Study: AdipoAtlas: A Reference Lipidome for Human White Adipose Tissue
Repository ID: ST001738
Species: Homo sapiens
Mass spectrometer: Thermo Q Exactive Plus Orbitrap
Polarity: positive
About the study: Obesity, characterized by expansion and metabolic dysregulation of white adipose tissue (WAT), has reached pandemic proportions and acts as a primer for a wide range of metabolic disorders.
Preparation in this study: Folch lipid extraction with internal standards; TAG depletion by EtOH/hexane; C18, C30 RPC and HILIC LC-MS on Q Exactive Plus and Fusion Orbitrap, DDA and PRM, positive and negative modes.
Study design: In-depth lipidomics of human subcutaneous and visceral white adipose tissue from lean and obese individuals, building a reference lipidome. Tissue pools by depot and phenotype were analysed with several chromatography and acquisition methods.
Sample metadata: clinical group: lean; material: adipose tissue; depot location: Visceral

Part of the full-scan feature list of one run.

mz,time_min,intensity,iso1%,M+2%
158.027,13.66,1.1e7,-,-
100.076,13.71,6.1e6,-,-
158.027,13.76,1.2e7,7,-
144.982,13.84,1.1e7,-,-
158.027,13.94,1.1e7,6,-
158.027,14.05,1.2e7,-,-
366.373,14.11,1.7e7,24,3
144.982,14.11,1.1e7,-,-
158.027,14.12,1.1e7,7,5
487.376,14.16,8.3e6,30,5
158.027,14.18,1.1e7,-,-
158.027,14.25,1.0e7,-,-
100.076,14.33,6.2e6,-,-
158.027,14.36,1.2e7,-,-
340.357,14.37,1.9e7,22,2
504.439,14.38,3.4e7,33,5
482.457,14.38,2.7e7,32,5
464.446,14.38,1.3e7,35,5
158.027,14.42,1.2e7,-,-
198.185,14.44,1.2e7,-,-
144.982,14.49,1.1e7,-,-
158.027,14.51,1.1e7,-,-
158.027,14.59,1.0e7,-,-
158.027,14.62,1.2e7,-,-
675.543,14.63,1.4e7,40,9
214.090,14.67,1.9e8,-,-
158.027,14.69,1.2e7,-,-
144.982,14.74,8.9e6,-,-
701.559,14.81,1.7e7,42,9
144.982,14.87,9.9e6,-,-
484.472,14.99,4.9e7,33,5
506.455,15.01,3.3e7,33,5
158.027,15.05,1.2e7,-,-
144.982,15.07,9.8e6,-,-
100.076,15.08,6.4e6,-,-
429.373,15.08,6.2e6,28,-
385.346,15.13,7.7e7,29,4
100.076,15.20,6.6e6,-,-
158.027,15.28,1.2e7,-,-
144.982,15.33,8.7e6,-,-
144.982,15.35,9.8e6,-,-
214.090,15.41,2.0e8,-,-
158.027,15.41,1.2e7,-,-
689.559,15.44,1.2e7,-,-
806.569,15.44,7.6e6,48,-
100.076,15.50,6.2e6,-,-
144.982,15.54,8.6e6,-,-
780.553,15.64,1.1e7,50,-
782.569,15.70,1.3e7,47,13
158.027,15.72,1.2e7,-,-
214.090,15.77,1.9e8,-,-
158.027,15.79,1.4e7,7,5
144.982,15.79,9.3e6,-,-
431.389,15.84,3.6e7,31,5
756.553,15.86,1.3e7,46,11
144.982,15.86,1.0e7,-,-
430.381,15.88,2.3e7,-,-
554.478,15.88,6.8e6,33,-
429.373,15.89,1.5e7,-,-
165.091,15.91,6.0e6,12,-
158.027,15.96,1.4e7,-,-
216.085,16.02,1.0e7,-,-
570.547,16.03,6.0e6,39,8
744.553,16.06,1.4e7,42,11
158.027,16.09,1.3e7,-,-
369.351,16.13,8.2e6,31,-
725.556,16.17,8.6e7,43,9
807.572,16.17,3.9e7,-,-
158.027,16.19,1.2e7,-,-
703.575,16.20,4.8e8,44,10
806.569,16.20,7.7e7,-,-
184.073,16.20,1.8e7,5,1
198.185,16.20,1.2e7,-,-
808.574,16.20,1.1e7,16,-
1406.142,16.21,1.1e7,88,37
198.185,16.24,1.2e7,-,-
100.076,16.24,6.9e6,-,-
158.027,16.28,1.2e7,-,-
144.982,16.28,8.3e6,-,-
738.646,16.32,3.7e7,39,9
706.538,16.37,3.9e7,42,9
158.027,16.46,1.3e7,7,-
100.076,16.47,6.0e6,-,-
729.590,16.48,1.4e7,45,12
754.535,16.48,6.5e6,47,-
732.553,16.49,1.3e8,45,10
216.085,16.52,8.4e6,-,-
782.569,16.54,3.0e8,49,-
785.577,16.54,7.1e6,14,-
808.584,16.56,8.5e7,52,15
804.550,16.56,1.6e7,50,8
198.185,16.56,1.2e7,-,-
144.982,16.58,6.6e6,-,-
556.530,16.70,1.5e7,40,8
198.185,16.70,1.0e7,-,-
184.073,16.72,7.1e6,8,-
758.569,16.74,7.5e8,47,12
786.591,16.74,1.8e7,23,4
158.027,16.76,1.3e7,-,-
784.584,16.77,1.4e8,50,-
705.590,16.78,3.5e7,40,9
158.027,16.82,1.2e7,-,-
780.551,16.85,2.2e7,46,-
158.027,16.86,1.3e7,7,-
158.027,16.90,1.3e7,7,-
198.185,16.92,1.2e7,-,-
100.076,16.92,7.1e6,-,-
144.982,16.96,6.4e6,-,-
717.590,17.03,1.1e7,46,11
100.076,17.03,6.1e6,-,-
556.493,17.04,6.9e6,34,8
680.480,17.08,1.9e7,46,11
753.613,17.09,2.5e8,44,11
663.453,17.09,8.1e7,46,11
752.607,17.09,1.6e7,-,-
720.553,17.09,1.5e7,43,-
775.594,17.09,1.5e7,44,12
766.574,17.15,6.3e7,46,11
746.569,17.15,1.7e7,47,11
792.589,17.15,1.1e7,56,-
716.558,17.15,9.9e6,47,9
806.566,17.15,6.2e6,52,-
100.076,17.15,6.2e6,-,-
198.185,17.21,1.1e7,-,-
144.982,17.30,7.0e6,-,-
158.027,17.32,1.4e7,-,-
582.509,17.34,7.0e6,-,-
794.605,17.38,2.5e7,51,12
724.527,17.38,2.3e7,44,10
750.543,17.38,9.0e6,45,11
742.574,17.46,1.2e8,44,11
768.590,17.49,4.2e7,49,-
764.556,17.49,1.2e7,46,-
538.519,17.49,1.1e7,36,8
560.501,17.49,6.4e6,39,-
772.584,17.50,1.2e7,48,12
158.027,17.52,1.4e7,-,-
810.600,17.56,1.5e7,52,14
198.185,17.56,1.3e7,-,-
100.076,17.56,6.5e6,-,-
590.512,17.61,6.8e6,38,9
144.982,17.62,6.9e6,-,-
834.600,17.62,2.4e7,52,-
700.527,17.62,1.7e7,42,10
158.027,17.63,1.3e7,-,-
770.606,17.66,1.9e7,51,13
568.530,17.66,1.1e7,34,7
744.590,17.67,3.1e7,45,12
550.519,17.67,8.4e6,38,9
731.606,17.75,8.2e7,45,11
198.185,17.75,1.0e7,-,-
184.073,17.75,9.2e6,-,-
760.585,17.79,6.8e8,46,-
734.569,17.79,1.9e8,44,11
763.594,17.79,1.5e7,-,-
762.591,17.81,8.0e7,-,-
783.570,17.87,7.2e6,-,-
184.073,17.87,7.5e6,-,-
158.027,17.91,1.3e7,-,-
100.076,17.95,6.3e6,-,-
810.600,17.96,2.3e8,49,12
782.566,17.96,1.4e7,-,-
836.616,17.96,9.0e6,-,-
757.621,17.96,8.0e6,45,13
832.582,17.96,7.8e6,57,11
100.076,17.96,6.1e6,-,-
158.027,17.99,1.2e7,-,-
198.185,17.99,1.1e7,-,-
198.185,18.04,1.2e7,-,-
158.027,18.09,1.5e7,7,-
768.553,18.11,9.7e6,-,-
100.076,18.13,6.0e6,-,-
786.600,18.17,3.2e8,49,13
789.609,18.19,7.7e6,-,-
198.185,18.28,1.2e7,-,-
100.076,18.28,6.9e6,-,-
808.582,18.29,3.0e7,47,-
733.621,18.29,8.4e6,48,12
523.472,18.36,1.1e7,39,7
563.465,18.36,9.7e6,34,8
589.480,18.39,2.4e7,39,8
549.488,18.39,2.0e7,41,8
558.509,18.39,1.4e7,38,7
144.982,18.40,6.4e6,-,-
584.525,18.42,4.2e7,41,-
550.556,18.50,7.3e6,33,7
746.596,18.50,6.5e6,16,-
744.590,18.54,6.6e7,45,-
812.616,18.54,4.0e7,50,14
718.574,18.54,2.6e7,46,10
774.600,18.54,1.2e7,-,-
198.185,18.54,1.2e7,-,-
766.572,18.54,7.9e6,45,-
144.982,18.54,6.4e6,-,-
214.090,18.57,2.4e8,-,-
158.027,18.57,1.5e7,6,-
794.605,18.60,9.9e6,47,-
775.604,18.61,6.3e6,-,-
702.543,18.68,1.0e7,44,13
610.540,18.69,7.5e7,42,9
